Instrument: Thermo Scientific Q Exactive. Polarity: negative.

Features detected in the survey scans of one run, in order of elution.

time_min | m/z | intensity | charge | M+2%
3.30 | 204.924 | 1.1e5 | - | -
3.30 | 190.859 | 6.9e4 | - | -
3.30 | 183.102 | 5.1e4 | - | -
3.30 | 127.996 | 4.4e4 | - | -
3.30 | 200.889 | 4.1e4 | - | -
3.30 | 234.098 | 2.8e4 | - | -
3.31 | 198.892 | 5.4e4 | - | -
3.31 | 136.863 | 5.3e4 | - | -
3.31 | 96.009 | 3.7e4 | - | -
3.31 | 206.921 | 3.6e4 | - | -
3.32 | 183.037 | 7.3e4 | - | -
3.32 | 74.962 | 5.6e4 | - | -
3.33 | 118.952 | 3.7e4 | - | -
3.33 | 347.860 | 3.0e4 | - | -
3.34 | 222.937 | 5.1e4 | - | -
3.35 | 161.045 | 5.7e4 | - | -
3.35 | 159.939 | 5.6e4 | - | -
3.35 | 227.908 | 3.1e4 | - | -
3.35 | 125.097 | 2.7e4 | - | -
3.37 | 122.033 | 2.1e5 | - | -
3.37 | 166.993 | 7.7e4 | - | -
3.37 | 136.863 | 4.9e4 | - | -
3.37 | 112.004 | 3.8e4 | - | -
3.37 | 144.866 | 3.0e4 | - | -
3.38 | 127.001 | 1.2e5 | - | -
3.38 | 146.909 | 4.4e4 | - | -
3.38 | 192.856 | 4.2e4 | - | -
3.39 | 234.976 | 1.7e5 | - | -
3.39 | 143.915 | 7.6e4 | - | -
3.39 | 289.902 | 6.9e4 | - | -
3.39 | 390.294 | 4.2e4 | - | -
3.39 | 235.974 | 2.9e4 | - | -
3.40 | 225.911 | 1.0e5 | - | -
3.40 | 201.950 | 3.1e4 | - | -
3.40 | 269.139 | 3.0e4 | - | -
3.40 | 91.029 | 2.9e4 | - | -
3.41 | 136.863 | 5.0e4 | - | -
3.41 | 202.029 | 3.2e4 | - | -
3.41 | 105.960 | 3.0e4 | - | -
3.47 | 165.041 | 8.0e4 | - | -
3.47 | 203.023 | 6.3e4 | - | -
3.47 | 156.965 | 5.8e4 | - | -
3.47 | 244.917 | 3.0e4 | - | -
3.47 | 304.086 | 2.9e4 | - | -
3.47 | 88.997 | 2.6e4 | - | -
3.48 | 180.926 | 7.6e4 | - | -
3.48 | 147.024 | 4.6e4 | - | -
3.48 | 140.025 | 3.8e4 | - | -
3.48 | 147.005 | 3.0e4 | - | -
3.49 | 102.056 | 1.0e5 | - | -
3.50 | 105.955 | 6.3e4 | - | -
3.50 | 85.974 | 4.7e4 | - | -
3.50 | 232.975 | 3.7e4 | - | -
3.53 | 113.036 | 2.7e4 | - | -
3.54 | 106.025 | 7.0e4 | - | -
3.54 | 160.935 | 4.2e4 | - | -
3.54 | 283.028 | 3.7e4 | - | -
3.54 | 89.051 | 2.7e4 | - | -
3.56 | 136.863 | 3.7e4 | - | -
3.58 | 118.993 | 1.7e5 | - | -
3.58 | 140.963 | 1.0e5 | - | -
3.59 | 158.939 | 7.0e4 | - | -
3.59 | 117.004 | 5.6e4 | - | -
3.59 | 299.006 | 2.7e4 | - | -
3.61 | 236.971 | 6.7e4 | - | -
3.62 | 132.982 | 6.2e4 | - | -
3.62 | 218.006 | 5.7e4 | - | -
3.62 | 204.000 | 4.2e4 | - | -
3.63 | 119.008 | 6.4e4 | - | -
3.63 | 176.983 | 4.9e4 | - | -
3.63 | 222.952 | 4.2e4 | - | -
3.64 | 118.993 | 1.5e5 | - | -
3.64 | 146.908 | 6.5e4 | - | -
3.65 | 96.962 | 4.8e4 | - | -
3.66 | 147.963 | 5.4e4 | - | -
3.67 | 174.992 | 1.0e5 | - | -
3.69 | 310.889 | 3.4e4 | - | -
3.69 | 219.875 | 2.8e4 | - | -
3.70 | 119.076 | 1.8e5 | - | -
3.70 | 141.070 | 1.0e5 | - | -
3.70 | 106.024 | 7.1e4 | - | -
3.71 | 166.016 | 1.1e5 | - | -
3.71 | 177.967 | 3.8e4 | - | -
3.72 | 256.995 | 4.5e4 | - | -
3.72 | 133.077 | 4.3e4 | - | -
3.72 | 265.904 | 3.4e4 | - | -
3.72 | 157.994 | 2.8e4 | - | -
3.73 | 180.941 | 6.5e4 | - | -
3.73 | 105.955 | 6.3e4 | - | -
3.73 | 135.956 | 4.3e4 | - | -
3.73 | 104.035 | 2.8e4 | - | -
3.74 | 208.082 | 2.9e4 | - | -
3.74 | 267.900 | 2.8e4 | - | -
3.75 | 146.909 | 4.5e4 | - | -
3.80 | 147.946 | 3.2e4 | - | -
3.82 | 316.921 | 7.6e4 | - | -
3.82 | 313.078 | 3.9e4 | - | -
3.82 | 219.977 | 3.3e4 | - | -
3.85 | 147.023 | 5.5e4 | - | -
3.85 | 182.923 | 2.7e4 | - | -
3.87 | 140.963 | 8.9e4 | - | -
3.87 | 176.983 | 4.8e4 | - | -
3.88 | 135.045 | 1.5e5 | - | -
3.88 | 91.030 | 3.1e4 | - | -
3.90 | 119.077 | 1.6e5 | - | -
3.90 | 141.071 | 8.8e4 | - | -
3.90 | 106.025 | 6.9e4 | - | -
3.90 | 136.863 | 3.4e4 | - | -
3.91 | 165.041 | 8.7e4 | - | -
3.91 | 217.878 | 8.5e4 | - | -
3.91 | 292.923 | 4.8e4 | - | -
3.91 | 190.016 | 4.6e4 | - | -
3.93 | 231.943 | 1.8e5 | - | -
3.93 | 91.030 | 3.0e4 | - | -
3.94 | 148.970 | 8.6e4 | - | -
3.94 | 87.020 | 7.0e4 | - | -
3.94 | 197.906 | 4.5e4 | - | -
3.96 | 122.894 | 4.0e4 | - | -
3.98 | 214.880 | 1.5e5 | - | -
3.98 | 246.895 | 4.3e4 | - | -
3.98 | 337.908 | 3.9e4 | - | -
3.99 | 118.993 | 1.6e5 | - | -
3.99 | 244.897 | 1.6e5 | - | -
3.99 | 85.974 | 5.8e4 | - | -
4.00 | 401.898 | 2.8e4 | - | -
4.01 | 247.892 | 1.4e5 | - | -
4.01 | 176.983 | 4.8e4 | - | -
4.01 | 249.892 | 3.7e4 | - | -
4.02 | 119.077 | 1.6e5 | - | -
4.02 | 252.930 | 1.2e5 | - | -
4.02 | 241.899 | 5.6e4 | - | -
4.02 | 146.909 | 3.6e4 | - | -
4.02 | 91.030 | 3.0e4 | - | -
4.03 | 245.903 | 5.1e4 | - | -
4.06 | 90.971 | 5.8e4 | - | -
4.06 | 133.051 | 4.5e4 | - | -
4.06 | 286.974 | 2.7e4 | - | -
4.07 | 207.945 | 1.6e5 | - | -
4.07 | 188.939 | 9.4e4 | - | -
4.07 | 246.981 | 7.4e4 | - | -
4.07 | 270.942 | 4.8e4 | - | -
4.07 | 289.948 | 3.5e4 | - | -
4.08 | 162.960 | 1.4e5 | - | -
4.08 | 228.932 | 6.0e4 | - | -
4.09 | 175.061 | 5.0e4 | - | -
4.09 | 146.046 | 4.2e4 | - | -
4.09 | 122.994 | 3.6e4 | - | -
4.10 | 183.984 | 1.0e5 | - | -
4.10 | 91.030 | 3.0e4 | - | -
4.10 | 185.963 | 2.9e4 | - | -
4.11 | 142.996 | 1.4e5 | - | -
4.11 | 144.975 | 1.1e5 | - | -
4.11 | 100.986 | 1.0e5 | - | -
4.11 | 149.045 | 3.9e4 | - | -
4.12 | 181.014 | 2.1e5 | - | -
4.12 | 199.038 | 2.0e5 | - | -
4.12 | 124.007 | 1.2e5 | - | -
4.12 | 215.129 | 5.1e4 | - | -
4.12 | 154.947 | 5.0e4 | - | -
4.12 | 201.077 | 4.9e4 | - | -
4.12 | 166.984 | 4.7e4 | - | -
4.12 | 117.929 | 4.2e4 | - | -
4.12 | 132.030 | 4.0e4 | - | -
4.12 | 78.919 | 2.8e4 | - | -
4.13 | 96.977 | 4.9e4 | - | -
4.13 | 78.959 | 3.2e4 | - | -
4.13 | 243.124 | 2.7e4 | - | -
4.14 | 172.958 | 1.8e5 | - | -
4.14 | 105.019 | 8.2e4 | - | -
4.14 | 313.931 | 3.6e4 | - | -
4.14 | 232.979 | 2.8e4 | - | -
4.15 | 194.906 | 1.2e5 | - | -
4.15 | 276.931 | 5.5e4 | - | -
4.15 | 196.994 | 5.1e4 | - | -
4.15 | 120.067 | 3.9e4 | - | -
4.15 | 227.092 | 2.8e4 | - | -
4.15 | 208.934 | 2.7e4 | - | -
4.15 | 336.898 | 2.7e4 | - | -
4.16 | 76.970 | 6.2e4 | - | -
4.16 | 198.954 | 5.9e4 | - | -
4.16 | 258.921 | 3.3e4 | - | -
4.16 | 343.898 | 3.0e4 | - | -
4.17 | 171.066 | 9.0e4 | - | -
4.17 | 201.113 | 8.4e4 | - | -
4.17 | 278.000 | 6.6e4 | - | -
4.17 | 96.960 | 6.4e4 | - | -
4.17 | 339.927 | 5.0e4 | - | -
4.17 | 255.124 | 3.2e4 | - | -
4.17 | 168.981 | 2.9e4 | - | -
4.17 | 160.061 | 2.7e4 | - | -
4.18 | 187.061 | 4.9e4 | - | -
4.18 | 181.091 | 4.7e4 | - | -
4.18 | 127.076 | 4.5e4 | - | -
4.18 | 188.905 | 3.3e4 | - | -
4.20 | 236.953 | 4.6e4 | - | -
4.21 | 165.019 | 1.9e5 | - | -
4.21 | 174.986 | 4.4e4 | - | -
4.21 | 135.945 | 3.0e4 | - | -
4.21 | 141.071 | 3.0e4 | - | -
4.22 | 159.066 | 1.9e5 | 1 | -
4.22 | 119.077 | 1.6e5 | - | -
4.22 | 325.184 | 1.1e5 | - | -
4.22 | 154.966 | 1.1e5 | - | -
4.22 | 173.082 | 6.3e4 | - | -
4.22 | 157.006 | 4.1e4 | - | -
4.22 | 431.393 | 3.6e4 | - | -
4.22 | 161.022 | 2.9e4 | - | -
4.22 | 312.172 | 2.9e4 | - | -
4.22 | 132.900 | 2.8e4 | - | -
4.23 | 118.918 | 1.5e5 | - | -
4.23 | 187.097 | 9.8e4 | - | -
4.23 | 91.030 | 3.5e4 | - | -
4.25 | 118.993 | 1.6e5 | - | -
4.25 | 85.974 | 7.3e4 | - | -
4.26 | 156.001 | 1.6e5 | - | -
4.26 | 265.075 | 1.2e5 | - | -
4.26 | 96.962 | 4.1e4 | - | -
4.28 | 71.013 | 1.7e5 | - | -
4.28 | 106.041 | 1.7e5 | - | -
4.28 | 136.991 | 4.4e4 | - | -
4.28 | 141.092 | 3.1e4 | - | -
4.29 | 250.145 | 2.2e5 | - | -
4.29 | 311.169 | 1.4e5 | - | -
4.29 | 430.390 | 1.3e5 | - | -
4.29 | 297.243 | 5.3e4 | - | -
4.29 | 339.200 | 4.2e4 | - | -
4.30 | 121.944 | 1.2e5 | - | -
4.30 | 94.925 | 4.7e4 | - | -
4.30 | 303.997 | 3.0e4 | - | -
4.31 | 356.171 | 5.6e4 | - | -
4.33 | 357.938 | 5.0e4 | - | -
4.33 | 146.063 | 3.4e4 | - | -
4.34 | 92.928 | 6.3e4 | - | -
4.35 | 86.997 | 7.8e4 | - | -
4.35 | 185.154 | 7.8e4 | - | -
4.35 | 161.913 | 4.7e4 | - | -
4.35 | 215.051 | 3.9e4 | - | -
4.35 | 228.205 | 2.9e4 | - | -
4.36 | 119.077 | 1.5e5 | - | -
4.36 | 402.359 | 6.9e4 | - | -
4.36 | 156.005 | 6.8e4 | - | -
4.36 | 297.153 | 6.1e4 | - | -
4.36 | 141.071 | 5.8e4 | - | -
4.36 | 191.108 | 5.8e4 | - | -
4.36 | 242.159 | 5.5e4 | - | -
4.36 | 417.322 | 5.1e4 | - | -
4.36 | 285.271 | 3.3e4 | - | -
4.37 | 98.949 | 1.7e5 | - | -
4.37 | 160.935 | 5.9e4 | - | -
4.40 | 215.015 | 5.4e4 | - | -
4.41 | 159.939 | 4.3e4 | - | -
4.42 | 156.998 | 1.1e5 | - | -
4.42 | 85.004 | 4.9e4 | - | -
4.43 | 284.267 | 2.9e5 | - | -
4.43 | 85.974 | 6.9e4 | - | -
4.43 | 151.043 | 5.4e4 | - | -
4.44 | 148.952 | 9.2e4 | - | -
4.44 | 81.046 | 3.6e4 | - | -
4.44 | 144.111 | 2.9e4 | - | -
4.45 | 119.077 | 1.6e5 | - | -
4.45 | 91.030 | 4.1e4 | - | -
4.45 | 206.163 | 3.5e4 | - | -
4.46 | 396.348 | 3.8e4 | - | -
4.47 | 70.004 | 4.2e4 | - | -
4.48 | 211.134 | 2.2e5 | - | -
4.48 | 227.202 | 1.7e5 | - | -
4.48 | 180.066 | 4.4e4 | - | -
4.48 | 301.217 | 2.7e4 | - | -
4.49 | 85.029 | 1.0e5 | - | -
4.49 | 141.071 | 6.7e4 | - | -
4.50 | 165.041 | 8.7e4 | - | -
4.50 | 281.248 | 7.4e4 | - | -
4.50 | 218.875 | 4.3e4 | - | -
4.52 | 143.108 | 2.7e5 | - | -
4.52 | 205.160 | 2.0e5 | - | -
4.52 | 72.009 | 1.0e5 | - | -
4.52 | 171.930 | 2.9e4 | - | -
4.54 | 212.137 | 3.2e4 | - | -
4.56 | 155.071 | 5.9e4 | - | -
4.58 | 180.926 | 5.3e4 | - | -
4.58 | 134.973 | 4.4e4 | - | -
4.59 | 147.023 | 5.3e4 | - | -
4.59 | 96.962 | 4.0e4 | - | -
4.60 | 129.092 | 1.7e5 | - | -
4.61 | 87.045 | 2.1e5 | - | -
4.61 | 257.240 | 3.4e4 | - | -
4.61 | 265.148 | 3.0e4 | - | -
4.62 | 165.041 | 9.2e4 | - | -
4.62 | 159.009 | 3.4e4 | - | -
4.62 | 80.917 | 3.3e4 | - | -
4.62 | 139.023 | 3.1e4 | - | -
4.63 | 177.092 | 3.7e4 | - | -
4.64 | 100.946 | 5.9e4 | - | -
4.66 | 166.051 | 6.1e4 | - | -
4.66 | 147.023 | 5.3e4 | - | -
4.67 | 118.993 | 1.9e5 | - | -
4.67 | 146.908 | 5.9e4 | - | -
4.69 | 214.880 | 1.0e5 | - | -
4.69 | 246.895 | 5.2e4 | - | -
4.69 | 337.908 | 4.1e4 | - | -
4.70 | 149.061 | 5.0e4 | - | -
4.70 | 289.902 | 4.1e4 | - | -
4.70 | 216.877 | 3.0e4 | - | -
4.70 | 125.097 | 2.9e4 | - | -
4.71 | 247.892 | 1.6e5 | - | -
4.71 | 216.880 | 1.5e5 | - | -
4.71 | 225.994 | 7.0e4 | - | -
4.71 | 189.858 | 5.7e4 | - | -
4.71 | 130.992 | 5.6e4 | - | -
4.71 | 218.877 | 3.5e4 | - | -
4.73 | 134.025 | 2.7e4 | - | -
4.74 | 248.973 | 7.7e4 | - | -
4.74 | 225.911 | 6.2e4 | - | -
4.74 | 241.899 | 4.9e4 | - | -
4.74 | 91.030 | 3.8e4 | - | -
4.74 | 122.894 | 2.8e4 | - | -
4.74 | 247.899 | 2.8e4 | - | -
4.74 | 161.022 | 2.7e4 | - | -
4.75 | 206.942 | 7.0e4 | - | -
4.75 | 249.892 | 4.5e4 | - | -
4.75 | 249.149 | 3.2e4 | - | -
4.75 | 220.873 | 2.7e4 | - | -
4.76 | 244.897 | 1.6e5 | - | -
4.76 | 197.906 | 4.8e4 | - | -
4.76 | 154.994 | 3.7e4 | - | -
4.77 | 401.898 | 2.9e4 | - | -
4.78 | 119.077 | 1.9e5 | - | -
4.79 | 141.070 | 8.5e4 | - | -
4.80 | 316.921 | 9.8e4 | - | -
4.80 | 165.041 | 8.4e4 | - | -
4.80 | 76.012 | 2.8e4 | - | -
4.81 | 140.964 | 7.8e4 | - | -
4.81 | 85.974 | 4.8e4 | - | -
4.81 | 146.909 | 4.0e4 | - | -
4.82 | 119.077 | 1.7e5 | - | -
4.82 | 106.025 | 5.2e4 | - | -
4.82 | 147.024 | 4.6e4 | - | -
4.82 | 90.010 | 3.5e4 | - | -
4.83 | 158.090 | 5.9e4 | - | -
4.83 | 271.936 | 4.6e4 | - | -
4.84 | 217.878 | 6.3e4 | - | -
4.84 | 117.046 | 3.9e4 | - | -
4.85 | 118.994 | 1.7e5 | - | -
4.85 | 105.955 | 5.2e4 | - | -
4.87 | 115.007 | 1.6e5 | - | -
4.87 | 91.030 | 4.1e4 | - | -
4.88 | 204.924 | 6.2e4 | - | -
4.88 | 147.093 | 4.9e4 | - | -
4.89 | 120.035 | 2.6e5 | - | -
4.89 | 266.187 | 6.4e4 | - | -
4.89 | 315.254 | 4.9e4 | - | -
4.89 | 167.038 | 3.1e4 | - | -
4.89 | 247.937 | 2.7e4 | - | -
4.90 | 231.943 | 1.9e5 | - | -
4.90 | 241.217 | 1.0e5 | - | -
4.91 | 109.041 | 1.0e5 | - | -
4.91 | 269.248 | 9.2e4 | - | -
4.91 | 346.260 | 4.3e4 | - | -
4.91 | 119.061 | 3.8e4 | - | -
4.92 | 186.958 | 1.1e5 | - | -
4.92 | 147.022 | 3.0e4 | - | -
4.93 | 96.962 | 2.9e4 | - | -
4.96 | 210.950 | 2.8e5 | - | -
4.96 | 141.071 | 9.1e4 | - | -
4.97 | 119.050 | 2.8e4 | - | -
4.98 | 304.086 | 7.2e4 | - | -
4.99 | 182.138 | 5.9e4 | - | -
4.99 | 122.035 | 3.3e4 | - | -
5.00 | 118.993 | 1.7e5 | - | -
5.00 | 140.963 | 9.4e4 | - | -
5.00 | 105.954 | 5.8e4 | - | -
5.00 | 211.953 | 4.1e4 | - | -
5.01 | 121.014 | 2.9e4 | - | -
5.02 | 279.960 | 3.2e4 | - | -
5.02 | 97.066 | 3.0e4 | - | -
5.02 | 228.958 | 3.0e4 | - | -
5.02 | 144.111 | 2.7e4 | - | -
5.03 | 145.051 | 1.5e5 | - | -
5.03 | 95.980 | 7.6e4 | - | -
5.03 | 213.015 | 5.4e4 | - | -
5.03 | 138.970 | 4.3e4 | - | -
5.03 | 122.994 | 4.0e4 | - | -
5.03 | 138.988 | 3.5e4 | - | -
5.03 | 277.067 | 3.5e4 | - | -
5.04 | 200.023 | 1.3e5 | - | -
5.04 | 200.174 | 4.0e4 | - | -
5.04 | 160.842 | 2.8e4 | - | -
5.05 | 157.976 | 7.3e4 | - | -
5.05 | 91.030 | 3.5e4 | - | -
5.05 | 221.155 | 2.9e4 | - | -
5.06 | 101.981 | 2.3e5 | - | -
5.06 | 145.971 | 1.8e5 | - | -
5.06 | 172.958 | 1.7e5 | - | -
5.06 | 183.037 | 1.5e5 | - | -
5.06 | 144.975 | 1.4e5 | - | -
5.06 | 225.926 | 1.3e5 | - | -
5.06 | 176.983 | 9.3e4 | - | -
5.06 | 294.179 | 4.8e4 | - | -
5.06 | 99.045 | 4.8e4 | - | -
5.06 | 299.201 | 4.4e4 | - | -
